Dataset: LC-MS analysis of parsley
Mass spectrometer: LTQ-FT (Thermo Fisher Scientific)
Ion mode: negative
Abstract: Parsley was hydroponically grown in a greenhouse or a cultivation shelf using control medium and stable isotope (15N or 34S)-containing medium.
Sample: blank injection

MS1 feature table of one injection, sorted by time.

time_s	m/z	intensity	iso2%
4769	429.2443	1.1e3	-
4775	552.7708	2.0e3	-
4775	397.2544	1.3e3	-
4775	407.2653	1.1e3	-
4775	425.2038	7.4e2	-
4775	454.2725	6.9e2	-
4778	411.2336	1.6e3	-
4778	518.0919	1.4e3	-
4778	325.1489	8.5e2	-
4778	482.7521	7.3e2	-
4778	837.2136	7.0e2	-
4780	395.2390	1.4e3	-
4780	285.0322	1.4e3	-
4780	368.4997	1.1e3	-
4786	789.6428	1.6e3	-
4789	359.2622	1.9e3	-
4789	1381.8191	1.9e3	-
4789	921.2295	1.2e3	-
4789	517.5959	1.0e3	-
4789	229.1808	8.9e2	-
4792	330.9796	1.2e3	-
4792	243.1965	9.0e2	-
4792	303.2175	7.6e2	-
4792	517.9678	7.3e2	-
4794	552.7437	2.5e3	-
4794	502.4973	1.5e3	-
4794	345.4660	1.3e3	-
4794	393.2231	1.0e3	-
4794	392.2920	9.7e2	-
4800	422.2658	1.5e3	-
4800	438.2526	1.4e3	-
4803	411.2337	1.7e3	-
4803	502.4865	1.4e3	-
4803	345.4605	1.2e3	-
4803	828.5726	7.8e2	-
4803	496.9850	7.5e2	-
4806	1265.9848	1.3e3	-
4806	345.4496	1.1e3	-
4806	331.2487	8.5e2	-
4806	454.2739	7.5e2	-
